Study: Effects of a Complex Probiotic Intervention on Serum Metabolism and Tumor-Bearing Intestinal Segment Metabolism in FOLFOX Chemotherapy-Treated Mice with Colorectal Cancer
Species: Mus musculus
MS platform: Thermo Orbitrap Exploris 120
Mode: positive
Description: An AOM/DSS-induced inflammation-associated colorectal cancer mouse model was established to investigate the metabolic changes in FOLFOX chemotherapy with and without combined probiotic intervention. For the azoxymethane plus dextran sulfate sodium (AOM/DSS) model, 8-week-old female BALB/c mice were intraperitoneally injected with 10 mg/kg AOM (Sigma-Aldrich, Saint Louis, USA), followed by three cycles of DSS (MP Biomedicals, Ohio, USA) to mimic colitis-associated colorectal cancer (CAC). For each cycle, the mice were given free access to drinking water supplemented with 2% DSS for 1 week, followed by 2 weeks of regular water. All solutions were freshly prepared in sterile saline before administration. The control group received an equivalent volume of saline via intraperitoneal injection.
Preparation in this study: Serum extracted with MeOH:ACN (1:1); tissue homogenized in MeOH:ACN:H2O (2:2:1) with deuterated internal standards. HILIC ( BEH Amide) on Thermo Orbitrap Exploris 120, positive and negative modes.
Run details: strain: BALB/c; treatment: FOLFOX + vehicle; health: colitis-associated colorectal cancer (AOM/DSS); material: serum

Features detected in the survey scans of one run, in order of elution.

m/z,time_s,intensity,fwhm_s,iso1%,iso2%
566.323,124,4.4e5,4,34,-
203.081,124,3.1e5,9,-,-
381.253,124,2.9e5,4,-,-
130.065,124,2.8e5,15,-,-
99.055,124,2.6e5,33,-,-
903.564,124,2.4e5,2,-,-
140.118,124,2.3e5,33,-,-
218.092,124,2.2e5,33,-,-
177.066,124,2.0e5,29,-,-
440.278,124,1.8e5,3,-,-
176.128,124,1.6e5,4,-,-
188.023,124,1.6e5,5,-,-
135.003,124,1.4e5,9,-,-
145.076,124,1.0e5,32,-,-
118.032,125,1.2e6,16,-,-
324.061,125,7.0e5,3,-,-
606.318,125,5.7e5,3,31,-
462.335,125,3.6e5,3,-,-
171.092,125,3.4e5,16,-,-
84.044,125,2.8e5,29,-,-
410.290,125,2.4e5,3,-,-
672.409,125,1.9e5,8,68,-
216.123,125,1.9e5,3,-,-
526.431,125,1.8e5,17,-,-
196.080,125,1.5e5,3,-,-
155.118,125,1.4e5,32,-,-
385.342,125,1.2e5,3,-,-
907.605,125,1.2e5,3,-,-
454.328,125,3.0e6,3,26,-
240.102,125,2.4e6,5,16,-
440.314,125,1.4e6,3,24,-
297.144,125,9.8e5,2,-,-
171.149,125,5.1e5,36,-,-
583.255,125,3.2e5,6,-,-
379.212,125,2.0e5,3,-,-
162.066,125,1.9e5,17,-,-
370.174,125,1.9e5,3,-,-
352.151,125,9.7e4,3,-,-
145.097,125,7.0e4,14,-,-
332.218,126,5.4e5,3,-,-
158.129,126,4.2e5,28,-,-
552.403,126,4.2e5,3,-,-
694.422,126,2.1e5,9,71,-
212.092,126,2.0e5,4,-,-
716.937,126,1.3e5,10,-,-
354.200,126,1.3e5,3,-,-
188.082,126,1.2e5,32,-,-
356.243,126,1.2e5,4,-,-
174.128,126,9.5e4,45,-,-
189.066,126,7.3e4,33,-,-
672.526,126,6.9e4,14,-,-
319.126,127,9.8e5,4,15,-
582.317,127,9.0e5,3,-,-
534.319,127,8.2e5,3,-,-
335.100,127,6.9e5,4,-,-
114.066,127,6.4e5,34,-,-
598.290,127,6.2e5,3,30,-
286.201,127,4.1e5,5,19,-
97.076,127,3.4e5,34,-,-
144.138,127,1.6e5,32,-,-
366.336,127,1.3e5,7,-,-
72.044,127,6.6e4,20,-,-
562.350,127,1.7e6,3,28,9
279.134,127,1.4e6,3,-,-
524.278,127,9.5e5,3,26,-
206.085,127,4.6e5,3,-,-
258.108,127,4.4e5,3,-,-
126.066,127,3.9e5,5,-,-
273.181,127,3.7e5,3,-,-
542.288,127,2.4e5,2,-,-
536.371,127,2.4e5,3,-,-
135.092,127,2.2e5,12,-,-
101.071,127,2.1e5,32,-,-
111.092,127,1.7e5,32,-,-
180.066,127,1.4e5,5,-,-
206.118,127,1.2e5,4,-,-
276.090,127,1.0e5,6,-,-
549.320,127,1.0e5,3,-,-
168.066,127,9.8e4,9,-,-
230.248,127,9.7e4,13,-,-
121.065,127,8.6e4,3,-,-
246.197,127,5.9e4,24,-,-
108.056,128,2.5e6,10,-,-
512.371,128,8.0e5,3,-,-
143.082,128,2.6e5,32,-,-
550.314,128,2.2e5,3,-,-
510.320,128,2.2e5,3,-,-
296.064,128,1.5e5,3,-,-
202.107,128,1.1e5,4,-,-
186.113,129,2.1e5,6,-,-
382.259,129,1.7e5,4,-,-
172.083,129,1.5e5,3,-,-
113.046,129,9.6e4,30,-,-
344.243,129,9.3e4,3,-,-
126.074,129,8.3e4,23,-,-
195.123,129,7.1e4,30,-,-
536.335,129,2.1e6,3,28,-
806.570,129,1.7e6,3,51,-
500.277,129,1.0e6,3,27,-
273.048,129,4.8e5,4,-,-
413.349,129,4.4e5,3,-,-
198.062,129,3.0e5,3,-,-
257.074,129,2.6e5,4,-,-
526.351,129,2.3e5,3,-,-
600.330,129,2.1e5,4,33,-
216.113,129,1.7e5,3,-,-
199.087,129,1.6e5,4,-,-
738.449,129,1.6e5,11,72,-
166.038,129,1.4e5,24,-,-
832.585,129,1.2e5,5,-,-
574.291,129,1.1e5,2,-,-
125.107,129,7.9e4,30,-,-
101.107,129,7.8e4,13,-,-
233.092,129,6.2e4,9,-,-
160.133,130,1.6e6,4,9,-
274.201,130,2.3e5,4,-,-
508.340,130,1.9e5,3,-,-
426.285,130,1.6e5,4,-,-
486.379,130,1.5e5,3,-,-
609.364,131,2.6e6,3,35,-
360.275,131,1.8e6,4,18,-
358.259,131,1.5e6,3,19,-
631.346,131,5.4e5,2,-,-
426.322,131,5.3e5,4,23,-
149.019,131,4.2e5,3,-,-
647.320,131,4.2e5,2,-,-
626.391,131,2.8e5,2,-,-
333.171,131,2.8e5,4,-,-
184.028,131,2.7e5,3,-,-
316.145,131,2.4e5,4,-,-
164.993,131,2.3e5,3,-,-
202.039,131,2.2e5,3,-,-
203.023,131,1.9e5,3,-,-
189.114,131,1.4e5,9,-,-
760.462,131,1.4e5,10,77,-
538.351,132,6.2e5,4,30,-
150.064,132,4.7e5,27,-,-
272.128,132,4.2e5,3,-,-
99.092,132,2.6e5,12,-,-
550.291,132,2.0e5,4,-,-
265.118,132,1.1e5,2,-,-
373.274,132,1.1e5,3,-,-
355.263,132,1.0e5,3,-,-
199.064,132,9.7e4,6,-,-
224.074,132,8.5e4,3,-,-
259.116,132,8.0e4,4,-,-
146.093,132,6.7e4,17,-,-
168.074,132,6.1e4,23,-,-
534.319,132,1.2e6,4,27,-
498.319,132,6.5e5,3,-,-
782.475,132,1.1e5,9,80,-
372.275,132,9.9e4,3,-,-
576.330,133,4.5e5,4,31,-
202.098,133,3.9e5,5,-,-
139.048,133,1.8e5,17,-,-
376.143,133,1.6e5,5,-,-
458.348,133,8.0e4,4,-,-
139.915,133,7.8e4,26,-,-
146.027,134,7.1e5,4,-,-
180.102,134,5.1e5,4,-,-
185.071,134,4.4e5,5,-,-
578.346,134,1.6e5,3,-,-
120.056,134,1.3e5,31,-,-
138.077,134,9.2e4,30,-,-
134.118,134,8.6e4,6,-,-
198.113,134,8.2e4,5,-,-
205.097,134,4.6e5,4,-,-
255.080,134,1.5e5,4,-,-
318.210,134,1.3e5,3,-,-
510.320,134,1.1e5,3,-,-
204.077,134,8.1e4,25,-,-
250.147,134,7.5e4,4,-,-
88.112,134,6.1e4,24,-,-
121.032,134,6.0e4,9,-,-
130.098,135,8.8e5,13,7,-
330.228,135,7.3e5,4,16,-
131.082,135,6.2e5,29,-,-
81.045,135,3.8e5,34,-,-
169.061,135,3.3e5,33,-,-
538.387,135,1.8e5,3,-,-
114.128,135,1.1e5,4,-,-
542.338,135,1.1e5,4,92,-
804.488,135,8.3e4,8,72,-
170.129,135,8.2e4,13,-,-
195.113,135,7.9e4,6,-,-
282.049,136,2.4e6,4,10,7
266.075,136,2.2e6,4,9,-
220.137,136,1.9e6,3,-,-
97.040,136,5.5e5,23,-,-
203.110,136,5.5e5,3,-,-
509.160,136,5.1e5,3,-,-
552.330,136,3.6e5,3,26,-
266.113,136,2.9e5,5,-,-
316.194,136,2.6e5,2,-,-
267.059,136,2.2e5,4,-,-
113.054,136,2.1e5,4,-,-
112.087,136,2.0e5,13,-,-
172.097,136,1.9e5,4,-,-
357.152,136,1.5e5,4,-,-
557.012,136,1.2e5,6,76,-
527.661,136,1.2e5,5,57,-
272.186,136,1.2e5,6,-,-
283.033,136,9.3e4,3,-,-
430.317,136,8.7e4,2,-,-
367.026,136,6.4e4,4,-,-
361.118,136,6.1e4,4,-,-
194.037,137,9.8e5,3,-,-
474.225,137,7.0e5,3,-,-
144.066,137,4.7e5,7,-,-
211.063,137,3.3e5,3,-,-
196.034,137,3.0e5,3,-,-
206.118,137,1.5e5,4,-,-
181.109,137,9.2e4,30,-,-
571.687,137,8.0e4,5,85,-
343.045,137,6.4e4,3,-,-
245.077,137,6.2e4,3,-,-
332.243,137,1.9e6,3,19,-
402.285,137,1.2e6,3,23,-
400.270,137,5.3e5,4,25,-
274.144,137,2.6e5,3,-,-
102.066,137,2.6e5,16,-,-
152.071,137,2.5e5,6,-,-
150.078,137,1.3e5,4,-,-
175.063,138,4.1e5,3,-,-
510.356,138,1.9e5,2,-,-
396.169,138,1.1e5,3,-,-
328.212,138,9.7e4,3,-,-
498.356,139,6.3e5,3,-,-
70.029,139,4.6e5,31,-,-
294.170,139,3.2e5,3,-,-
359.229,139,2.6e5,4,-,-
285.131,139,2.0e5,4,-,-
258.109,140,3.6e5,4,-,-
87.092,140,2.8e5,11,-,-
398.254,140,1.9e5,4,-,-
236.165,140,1.9e5,5,-,-
295.108,140,9.1e4,5,-,-
151.087,140,1.7e5,15,-,-
216.077,140,9.9e4,12,-,-
148.039,140,8.6e4,24,-,-
177.102,141,2.2e6,3,12,-
129.102,141,5.4e5,3,-,-
250.038,141,5.2e5,5,-,-
292.949,141,4.8e5,5,-,-
276.975,141,3.8e5,4,-,-
254.994,141,2.9e5,5,-,-
87.055,141,2.3e5,33,-,-
308.923,141,1.8e5,5,-,-
158.154,141,1.5e5,21,-,-
108.048,141,1.3e5,3,-,-
119.064,141,9.6e4,12,-,-
88.087,141,8.5e4,5,-,-
164.082,141,8.2e4,30,-,-
314.931,141,7.3e4,4,-,-
258.170,142,3.4e5,7,11,-
316.212,142,2.7e5,7,18,-
402.285,142,1.8e5,4,23,-
176.082,142,1.3e5,7,-,-
139.098,142,9.5e4,4,-,-
111.060,142,7.9e4,24,-,-
156.102,142,7.6e4,5,-,-
203.093,142,7.3e4,21,-,-
130.098,143,1.2e6,4,5,-
448.210,143,4.0e5,3,-,-
260.053,143,3.4e5,9,-,-
112.087,143,2.6e5,15,-,-
99.092,143,2.3e5,16,-,-
263.139,143,1.9e5,3,-,-
365.135,143,1.6e5,3,-,-
174.112,143,8.0e4,4,-,-
412.267,143,7.9e4,5,-,-
186.076,143,6.4e4,10,-,-
362.161,143,5.9e4,7,-,-
244.079,143,6.8e5,7,10,-
434.200,143,5.0e5,4,27,-
248.103,143,1.7e5,8,-,-
254.100,143,9.1e4,5,-,-
232.118,143,7.2e4,15,-,-
478.198,143,7.1e4,10,-,-
290.178,144,3.8e5,3,-,-
154.061,144,1.8e5,4,-,-
332.243,144,1.5e5,3,-,-
366.228,144,1.5e5,2,-,-
126.055,144,1.3e5,31,-,-
404.301,144,8.6e4,5,-,-
192.113,145,1.9e6,5,11,-
172.063,145,1.2e6,5,-,-
83.060,145,8.1e5,34,5,-
191.095,145,3.6e5,5,-,-
188.092,145,3.4e5,4,-,-
155.060,145,3.1e5,5,-,-
210.074,145,2.9e5,4,-,-
204.086,145,2.0e5,8,-,-
176.147,145,1.6e5,3,-,-
245.100,145,1.5e5,4,-,-
172.087,145,1.5e5,26,-,-
259.069,145,1.5e5,9,-,-
146.060,145,1.2e5,6,-,-
111.059,145,1.2e5,13,-,-
789.614,145,1.1e5,5,-,-
104.992,145,1.1e5,14,-,-
161.071,145,9.9e4,27,-,-
156.068,145,9.9e4,5,-,-
171.055,145,8.2e4,5,-,-
85.029,145,8.0e4,4,-,-
187.097,145,7.8e4,4,-,-
268.152,145,7.3e4,3,-,-
222.097,145,6.7e4,10,-,-
138.055,145,6.1e4,12,-,-
175.087,146,2.1e6,6,12,-
388.216,146,2.4e5,4,-,-
330.227,146,2.3e5,5,-,-
326.146,146,2.2e5,4,-,-
345.135,146,1.9e5,5,-,-
144.113,146,1.7e5,15,-,-
263.175,146,1.6e5,11,-,-
174.068,146,1.3e5,5,-,-
174.079,146,9.1e4,28,-,-
214.107,146,7.3e4,6,-,-
374.254,146,1.2e6,3,20,-
146.118,146,4.3e5,4,-,-
665.245,146,1.9e5,3,-,-
100.112,146,1.4e5,32,-,-
224.113,146,1.1e5,4,-,-
229.155,146,9.5e4,7,-,-
141.139,146,9.1e4,27,-,-
356.243,146,6.8e4,3,-,-
111.051,146,6.8e4,4,-,-
262.068,146,6.3e4,3,-,-
347.150,147,1.2e6,4,22,-
319.165,147,8.6e5,3,-,-
110.071,147,6.0e5,31,7,-
263.103,147,4.3e5,3,-,-
386.200,147,3.1e5,4,21,-
184.073,147,2.5e5,12,-,-
238.093,147,2.1e5,4,-,-
288.253,147,2.0e5,4,-,-
285.085,147,2.0e5,3,-,-
276.049,147,1.2e5,3,-,-
160.097,147,1.1e5,4,-,-
185.092,147,8.5e4,5,-,-
155.129,147,8.4e4,28,-,-
260.075,147,8.2e4,4,-,-
94.065,147,7.9e4,4,-,-
361.274,148,2.9e6,3,26,-
621.304,148,2.6e6,3,32,-
603.293,148,1.4e6,3,28,-
70.065,148,1.3e6,33,-,-
638.330,148,9.7e5,3,-,-
643.286,148,6.9e5,3,-,-
266.139,148,5.6e5,3,-,-
166.086,148,2.6e5,4,-,-
118.123,148,9.9e4,5,-,-
199.108,148,8.5e4,30,-,-
477.275,148,7.6e4,3,-,-
198.124,148,7.1e4,30,-,-
133.043,148,6.1e4,9,-,-
280.103,148,5.9e4,13,-,-
304.212,148,2.1e6,3,-,-
90.091,148,3.7e5,10,-,-
204.123,148,3.3e5,4,-,-
372.238,148,3.3e5,4,-,-
114.091,148,2.5e5,34,-,-
539.249,148,2.2e5,3,-,-
144.102,148,1.5e5,7,-,-
170.129,148,1.3e5,13,-,-
162.055,148,8.8e4,5,-,-
136.062,149,2.0e5,33,-,-
153.063,149,1.9e5,29,-,-
152.079,149,1.8e5,10,-,-
187.048,149,1.3e5,18,-,-
260.128,149,9.9e4,3,-,-
120.102,149,8.5e4,7,-,-
184.108,149,7.0e4,28,-,-
337.274,150,4.9e5,3,-,-
144.982,150,1.7e5,15,-,-
82.053,150,9.9e4,29,-,-
493.281,150,6.5e4,5,-,-
306.986,150,6.4e4,3,-,-
311.208,150,5.9e4,12,-,-
132.102,151,2.5e6,4,6,-
300.181,151,3.7e5,3,-,-
570.283,151,7.9e4,3,-,-
146.980,151,7.9e4,23,-,-
227.086,152,1.5e6,4,-,-
243.060,152,1.3e6,4,-,-
282.191,152,2.3e5,5,-,-
546.283,152,1.6e5,8,-,-
142.086,152,1.5e5,10,-,-
376.092,152,1.2e5,3,-,-
384.184,152,9.1e4,2,-,-
105.066,152,8.6e4,24,-,-
280.163,152,8.4e4,32,-,-
103.087,152,8.0e4,14,-,-
111.050,152,7.5e4,24,-,-
106.086,152,7.1e4,17,-,-
182.093,152,6.0e4,5,-,-
643.286,152,2.7e6,3,-,-
108.056,152,2.2e6,4,-,-
563.336,152,2.1e6,3,-,-
